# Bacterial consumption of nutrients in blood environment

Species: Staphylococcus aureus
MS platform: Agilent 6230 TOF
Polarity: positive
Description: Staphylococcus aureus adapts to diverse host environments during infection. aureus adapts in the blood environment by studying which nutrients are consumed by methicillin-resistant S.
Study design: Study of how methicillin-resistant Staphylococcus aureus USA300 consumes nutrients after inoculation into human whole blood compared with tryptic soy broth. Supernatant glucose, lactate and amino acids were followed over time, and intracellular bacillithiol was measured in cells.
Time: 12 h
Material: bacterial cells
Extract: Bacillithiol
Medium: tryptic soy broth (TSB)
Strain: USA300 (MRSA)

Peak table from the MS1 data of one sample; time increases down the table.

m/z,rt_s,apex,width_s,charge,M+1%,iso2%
247.101,514,5.8e3,23,-,-,-
164.999,515,3.2e4,39,-,-,-
575.495,515,2.3e4,28,1,42,-
422.312,515,1.5e4,29,1,27,-
506.198,515,9.3e3,31,-,-,-
266.165,515,7.2e3,86,-,-,-
147.972,516,4.7e4,29,-,-,-
132.132,516,4.5e4,29,-,-,-
164.988,516,3.3e4,29,-,-,-
405.107,516,3.1e4,23,1,22,-
123.007,516,2.3e4,29,-,-,-
422.303,516,1.6e4,20,-,-,-
110.051,516,1.5e4,29,-,-,-
96.915,516,1.4e4,29,-,-,-
451.177,516,1.4e4,23,-,-,-
217.102,516,1.4e4,23,-,-,-
506.189,516,1.0e4,20,-,-,-
360.978,516,9.5e3,26,-,-,-
385.290,516,9.4e3,29,-,-,-
447.146,516,8.9e3,23,-,-,-
69.038,516,8.3e3,26,-,-,-
266.156,516,7.5e3,20,-,-,-
247.089,516,6.6e3,23,-,-,-
130.089,516,5.7e3,23,-,-,-
183.087,517,3.4e4,44,-,-,-
137.953,517,8.0e3,39,-,-,-
189.060,517,7.4e3,30,-,-,-
391.092,517,7.2e3,27,-,-,-
98.922,517,6.0e3,38,-,-,-
132.141,518,4.5e4,49,-,-,-
387.102,518,3.1e4,29,1,28,-
147.109,518,1.6e4,13,-,-,-
175.115,518,1.5e4,14,-,-,-
509.326,518,1.2e4,14,2,45,-
839.298,518,9.9e3,30,-,-,-
365.175,518,9.3e3,20,-,-,-
312.124,518,5.9e3,25,-,-,-
547.370,518,5.5e3,41,-,-,-
387.091,519,3.3e4,23,-,-,-
509.317,519,1.1e4,12,2,59,-
188.197,519,8.6e3,29,-,-,-
559.125,519,7.1e3,26,-,-,-
473.335,519,5.7e3,29,-,-,-
491.310,520,3.6e4,14,2,54,-
242.064,520,2.2e4,23,-,-,-
464.345,520,1.7e4,16,2,47,-
133.134,520,8.9e3,59,-,-,-
525.294,520,8.5e3,9,-,-,-
517.819,520,7.5e3,12,-,-,-
144.109,520,6.3e3,25,-,-,-
108.082,520,6.0e3,25,-,-,-
416.293,520,5.6e3,34,-,-,-
491.301,521,3.7e4,16,2,57,-
505.184,521,3.3e4,23,-,-,-
161.131,521,2.1e4,26,-,-,-
294.206,521,2.1e4,23,-,-,-
464.335,521,1.7e4,19,2,50,-
517.296,521,1.7e4,14,-,-,-
78.084,521,1.5e4,29,-,-,-
175.103,521,1.5e4,14,-,-,-
128.100,521,1.4e4,29,-,-,-
897.347,521,9.7e3,40,1,56,-
248.167,521,8.6e3,17,-,-,-
517.809,521,8.4e3,14,-,-,-
472.322,521,8.3e3,16,-,-,-
269.102,521,7.8e3,26,-,-,-
143.112,521,7.4e3,29,-,-,-
469.188,521,7.4e3,29,-,-,-
370.220,521,6.5e3,29,-,-,-
226.079,521,6.2e3,14,-,-,-
213.061,521,5.9e3,11,-,-,-
484.310,522,2.9e4,17,2,35,-
186.218,522,2.8e4,29,-,-,-
484.255,522,2.5e4,26,-,-,-
242.052,522,2.1e4,19,-,-,-
262.179,522,1.6e4,29,-,-,-
242.135,522,1.4e4,20,-,-,-
338.341,522,1.2e4,29,-,-,-
283.113,522,9.7e3,9,-,-,-
448.254,522,9.5e3,29,-,-,-
350.326,522,8.4e3,29,-,-,-
270.088,522,8.4e3,19,-,-,-
438.378,522,7.0e3,29,-,-,-
312.111,522,6.5e3,26,-,-,-
587.274,522,6.2e3,17,-,-,-
578.386,522,5.8e3,29,-,-,-
505.193,523,3.4e4,32,-,-,-
88.077,523,2.5e4,88,-,-,-
242.146,523,1.4e4,28,-,-,-
225.130,523,1.4e4,26,-,-,-
451.188,523,1.4e4,30,-,-,-
96.924,523,1.3e4,41,-,-,-
497.260,523,1.1e4,14,-,-,-
220.077,523,9.5e3,14,-,-,-
270.101,523,8.6e3,22,-,-,-
437.224,523,8.0e3,26,-,-,-
265.185,523,7.6e3,88,-,-,-
523.203,523,6.6e3,31,-,-,-
225.119,524,1.5e4,19,-,-,-
394.353,524,1.3e4,29,-,-,-
178.121,524,1.1e4,17,-,-,-
220.064,524,1.0e4,14,-,-,-
388.095,524,9.0e3,23,-,-,-
430.245,524,8.1e3,29,-,-,-
765.273,524,7.3e3,35,-,-,-
523.195,524,6.7e3,23,-,-,-
603.526,524,5.9e3,27,-,-,-
310.200,524,5.8e3,29,-,-,-
113.100,524,5.7e3,26,-,-,-
214.057,525,4.8e4,14,-,-,-
236.039,525,1.5e4,14,-,-,-
168.096,525,1.4e4,29,-,-,-
414.206,525,1.3e4,11,-,-,-
159.071,525,1.3e4,14,-,-,-
246.204,525,1.2e4,26,-,-,-
436.192,525,8.3e3,14,-,-,-
189.050,525,7.7e3,23,-,-,-
490.217,525,6.8e3,29,-,-,-
108.071,525,6.5e3,23,-,-,-
144.098,525,6.5e3,19,-,-,-
1017.345,525,6.2e3,37,-,-,-
496.123,525,5.7e3,9,-,-,-
252.013,525,5.5e3,9,-,-,-
214.069,526,4.5e4,14,-,-,-
123.018,526,2.2e4,37,-,-,-
221.043,526,1.8e4,36,-,-,-
236.051,526,1.5e4,14,-,-,-
159.083,526,1.3e4,10,-,-,-
414.218,526,1.3e4,14,-,-,-
168.103,526,1.2e4,122,-,-,-
238.128,526,9.0e3,14,-,-,-
559.134,526,7.1e3,35,-,-,-
409.193,526,6.4e3,50,-,-,-
61.031,526,6.3e3,48,-,-,-
80.986,527,3.6e4,29,-,-,-
221.032,527,1.8e4,29,-,-,-
453.209,527,1.3e4,29,-,-,-
233.075,527,1.0e4,29,-,-,-
144.976,527,9.5e3,29,-,-,-
437.210,527,8.4e3,17,-,-,-
238.116,527,8.0e3,23,-,-,-
127.009,527,7.2e3,29,-,-,-
72.075,527,6.8e3,29,-,-,-
282.278,527,6.3e3,29,-,-,-
254.102,528,2.6e4,16,-,-,-
106.086,528,2.0e4,24,-,-,-
246.213,528,1.2e4,68,-,-,-
141.037,528,7.9e3,38,-,-,-
267.098,528,7.7e3,8,-,-,-
114.094,528,7.7e3,61,-,-,-
127.020,528,7.3e3,36,-,-,-
401.279,528,6.2e3,36,-,-,-
179.088,529,3.9e4,29,-,-,-
516.244,529,2.7e4,26,-,-,-
254.091,529,2.5e4,14,-,-,-
328.284,529,2.3e4,29,-,-,-
57.014,529,1.3e4,29,-,-,-
75.039,529,1.2e4,20,-,-,-
440.213,529,1.0e4,29,-,-,-
82.983,529,8.4e3,29,-,-,-
561.232,529,8.1e3,22,-,-,-
645.273,529,7.8e3,39,-,-,-
202.211,529,7.8e3,14,-,-,-
176.008,529,7.2e3,9,-,-,-
265.177,529,6.9e3,20,-,-,-
73.065,529,6.4e3,29,-,-,-
61.023,529,5.7e3,26,-,-,-
136.122,529,5.7e3,17,-,-,-
394.243,529,5.6e3,20,-,-,-
301.043,529,5.5e3,20,-,-,-
131.111,530,4.1e4,29,-,-,-
183.076,530,3.6e4,29,-,-,-
104.100,530,2.0e4,29,-,-,-
120.097,530,2.0e4,23,-,-,-
133.081,530,1.2e4,29,-,-,-
89.054,530,1.1e4,29,-,-,-
321.133,530,9.8e3,26,-,-,-
281.080,530,8.6e3,9,-,-,-
115.080,530,7.6e3,26,-,-,-
195.114,530,6.8e3,20,-,-,-
401.270,530,5.6e3,29,-,-,-
131.122,531,4.4e4,29,-,-,-
229.143,531,2.4e4,11,-,-,-
120.107,531,2.1e4,30,-,-,-
104.108,531,1.8e4,78,-,-,-
853.320,531,1.2e4,39,-,-,-
281.093,531,8.9e3,11,-,-,-
469.197,531,7.0e3,39,-,-,-
397.223,531,6.7e3,11,-,-,-
520.352,531,5.5e3,37,-,-,-
147.118,532,2.0e4,12,-,-,-
415.293,532,1.4e4,38,-,-,-
477.215,532,1.3e4,47,1,30,-
279.073,532,1.3e4,36,-,-,-
87.094,532,1.2e4,43,-,-,-
89.063,532,1.1e4,58,-,-,-
321.144,532,1.0e4,43,-,-,-
809.295,532,1.0e4,37,-,-,-
195.125,532,7.2e3,23,-,-,-
355.215,532,7.2e3,9,-,-,-
